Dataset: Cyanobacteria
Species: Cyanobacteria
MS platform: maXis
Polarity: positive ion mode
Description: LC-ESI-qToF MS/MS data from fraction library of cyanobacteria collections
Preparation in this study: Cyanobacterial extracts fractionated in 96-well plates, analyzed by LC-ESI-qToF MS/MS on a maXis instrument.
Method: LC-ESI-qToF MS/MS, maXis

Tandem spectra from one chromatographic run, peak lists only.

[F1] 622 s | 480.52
Mass | I
141.82 | 8
228.23 | 10
229.24 | 9
243.27 | 8
256.26 | 23
257.26 | 6
347.18 | 7
464.52 | 9
478.43 | 6
480.52 | 100

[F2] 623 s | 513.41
Mass | I
158.96 | 12
243.94 | 5
252.87 | 5
306.90 | 5
471.11 | 6
471.80 | 5
510.85 | 5
511.32 | 8
511.83 | 6
513.41 | 100

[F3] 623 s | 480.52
Mass | I
116.07 | 7
226.96 | 5
256.26 | 10
427.26 | 6
445.81 | 6
478.49 | 5
480.29 | 6
480.51 | 100
480.54 | 73
480.62 | 5

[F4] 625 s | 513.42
Mass | I
169.17 | 3
226.95 | 8
471.11 | 6
472.12 | 3
473.10 | 7
510.33 | 5
511.33 | 5
511.57 | 5
511.82 | 4
513.41 | 100

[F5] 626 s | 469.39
Mass | I
184.89 | 3
227.61 | 3
286.04 | 4
466.32 | 3
466.53 | 46
466.82 | 6
467.29 | 4
467.54 | 34
469.38 | 100
469.56 | 4

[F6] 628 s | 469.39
Mass | I
172.12 | 10
266.97 | 5
286.03 | 6
352.81 | 4
436.69 | 5
466.32 | 5
466.53 | 48
467.32 | 4
467.54 | 34
469.38 | 100

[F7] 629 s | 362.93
Mass | I
75.20 | 8
158.96 | 54
226.95 | 100
263.13 | 16
286.31 | 7
339.95 | 9
360.32 | 10
361.32 | 8
362.70 | 8
363.17 | 9

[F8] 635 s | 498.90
Mass | I
158.96 | 24
184.88 | 11
226.95 | 100
294.94 | 13
318.88 | 14
362.92 | 24
430.91 | 13
495.57 | 18
496.58 | 19
496.83 | 19

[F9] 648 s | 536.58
Mass | I
158.97 | 10
280.28 | 8
284.30 | 10
318.80 | 11
338.81 | 9
408.82 | 8
441.28 | 14
502.34 | 9
533.35 | 9
536.58 | 100

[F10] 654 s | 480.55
Mass | I
146.11 | 5
158.97 | 7
226.95 | 11
275.06 | 6
371.17 | 5
439.14 | 9
441.13 | 6
441.30 | 9
478.52 | 6
480.55 | 100

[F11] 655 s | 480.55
Mass | I
239.25 | 6
299.17 | 7
302.27 | 7
383.33 | 8
411.11 | 6
439.14 | 14
441.13 | 8
441.30 | 9
478.83 | 7
480.55 | 100

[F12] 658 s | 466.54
Mass | I
158.96 | 15
203.04 | 9
226.95 | 23
351.07 | 11
444.42 | 10
464.51 | 12
466.31 | 13
466.49 | 10
466.53 | 100
466.83 | 9

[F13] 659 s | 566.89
Mass | I
158.96 | 30
226.95 | 100
294.94 | 27
294.98 | 8
362.93 | 74
430.91 | 58
431.92 | 9
532.40 | 10
564.60 | 16
566.58 | 18

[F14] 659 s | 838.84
Mass | I
90.98 | 7
158.96 | 11
226.95 | 100
430.91 | 10
498.84 | 7
498.90 | 12
566.89 | 29
634.86 | 10
702.86 | 14
770.84 | 9

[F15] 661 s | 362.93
Mass | I
96.39 | 9
158.96 | 63
159.97 | 7
181.06 | 6
226.95 | 100
293.17 | 6
320.33 | 6
360.32 | 9
361.13 | 9
363.26 | 11

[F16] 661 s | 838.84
Mass | I
117.77 | 10
158.96 | 36
226.95 | 100
294.94 | 18
362.92 | 20
430.91 | 24
498.90 | 12
566.88 | 30
634.88 | 14
702.87 | 19

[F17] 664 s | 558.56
Mass | I
158.96 | 16
226.95 | 18
382.32 | 11
458.65 | 11
499.90 | 9
517.09 | 10
555.35 | 16
556.34 | 9
556.38 | 10
558.56 | 100

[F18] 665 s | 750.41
Mass | I
158.96 | 3
226.95 | 4
430.91 | 2
693.35 | 3
709.38 | 100
710.38 | 58
711.38 | 55
712.38 | 24
713.38 | 4
750.41 | 4

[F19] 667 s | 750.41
Mass | I
653.33 | 3
693.35 | 5
694.35 | 3
709.38 | 100
710.38 | 47
711.38 | 60
712.39 | 22
713.39 | 6
746.84 | 3
750.41 | 3

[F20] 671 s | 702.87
Mass | I
158.96 | 26
226.95 | 84
227.95 | 9
289.09 | 9
294.94 | 12
345.16 | 16
362.93 | 25
430.91 | 100
498.90 | 23
566.87 | 14

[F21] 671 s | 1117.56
Mass | I
158.97 | 16
172.14 | 12
362.92 | 14
379.91 | 9
471.10 | 100
472.11 | 41
473.10 | 48
474.11 | 15
1018.65 | 9
1117.57 | 9

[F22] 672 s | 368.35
Mass | I
252.88 | 10
282.31 | 87
283.32 | 14
308.33 | 12
309.33 | 7
312.33 | 7
326.34 | 64
327.34 | 16
368.35 | 100
368.42 | 9

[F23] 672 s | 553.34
Mass | I
441.21 | 9
465.52 | 10
497.28 | 100
498.28 | 65
509.55 | 10
550.58 | 11
550.61 | 16
550.63 | 25
551.63 | 10
553.60 | 10

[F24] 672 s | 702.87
Mass | I
158.96 | 27
189.16 | 16
226.95 | 100
289.09 | 29
345.16 | 45
362.93 | 21
430.91 | 60
498.91 | 18
566.89 | 25
634.88 | 14

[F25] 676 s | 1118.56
Mass | I
226.95 | 21
268.03 | 9
332.97 | 8
421.89 | 9
471.10 | 100
472.11 | 15
473.10 | 55
474.11 | 14
475.10 | 15
1118.57 | 11

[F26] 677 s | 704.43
Mass | I
147.12 | 23
158.96 | 20
226.95 | 72
289.10 | 27
345.16 | 56
362.92 | 35
401.22 | 23
430.91 | 73
566.89 | 23
704.43 | 100

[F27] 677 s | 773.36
Mass | I
158.96 | 38
226.95 | 86
362.92 | 39
417.01 | 27
430.91 | 15
473.07 | 30
498.91 | 49
549.11 | 19
566.89 | 17
773.35 | 100

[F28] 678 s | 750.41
Mass | I
693.35 | 3
709.38 | 100
710.38 | 45
711.38 | 55
712.38 | 19
713.38 | 3
750.40 | 3

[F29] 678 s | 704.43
Mass | I
147.12 | 25
158.96 | 37
226.95 | 89
289.10 | 24
294.94 | 17
345.16 | 73
346.16 | 24
362.93 | 33
430.91 | 86
704.42 | 100

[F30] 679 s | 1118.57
Mass | I
172.11 | 7
226.95 | 21
286.04 | 8
363.94 | 6
471.10 | 100
472.11 | 18
473.10 | 42
474.10 | 9
475.10 | 8
706.91 | 6
